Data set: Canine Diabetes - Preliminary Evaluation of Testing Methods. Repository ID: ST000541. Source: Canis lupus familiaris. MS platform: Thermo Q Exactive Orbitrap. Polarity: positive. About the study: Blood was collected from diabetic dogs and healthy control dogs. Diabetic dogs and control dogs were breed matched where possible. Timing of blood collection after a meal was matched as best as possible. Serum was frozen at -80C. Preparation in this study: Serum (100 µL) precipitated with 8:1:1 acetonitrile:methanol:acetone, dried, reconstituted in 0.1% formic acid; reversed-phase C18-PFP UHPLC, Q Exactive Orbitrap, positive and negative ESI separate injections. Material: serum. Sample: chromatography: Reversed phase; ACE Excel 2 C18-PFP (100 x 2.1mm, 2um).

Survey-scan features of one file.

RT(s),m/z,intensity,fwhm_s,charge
201,111.0390,1.5e5,7,-
201,142.0954,3.1e5,4,-
201,97.0284,2.2e5,152,-
202,79.5195,1.5e5,1,-
202,106.9919,2.4e5,190,-
203,168.0628,2.1e5,4,-
203,182.1447,2.2e5,2,-
204,89.0346,2.4e5,215,-
204,118.9425,1.2e6,272,-
205,146.0809,3.1e5,7,-
211,229.1177,2.8e5,5,1
211,105.0032,2.6e5,70,-
212,148.0965,1.7e5,6,-
212,175.0396,4.3e5,4,1
213,136.9530,1.1e6,191,-
213,135.0475,1.9e5,5,-
215,282.1189,4.8e5,5,1
222,159.1125,1.7e5,5,-
223,149.0430,1.8e5,5,-
223,148.0506,2.3e5,5,-
225,204.1338,6.3e5,5,1
226,144.0652,4.2e5,6,1
228,221.0915,4.9e5,5,1
241,101.0596,4.9e5,10,1
241,102.0913,1.5e5,121,-
242,141.0519,4.6e5,5,1
242,148.0965,4.1e5,6,1
247,281.1158,1.8e5,11,1
247,126.0660,5.8e5,5,1
247,292.9630,2.3e5,13,1
247,287.9841,5.7e5,14,1
247,242.1128,3.3e5,5,1
247,303.9564,1.8e5,13,1
247,264.9682,7.8e5,14,-
248,121.0719,2.2e5,78,-
248,212.9822,2.2e5,13,1
249,269.9735,3.0e5,13,-
249,326.9723,2.6e5,14,-
249,234.9641,2.6e5,14,-
249,246.9575,2.1e5,14,-
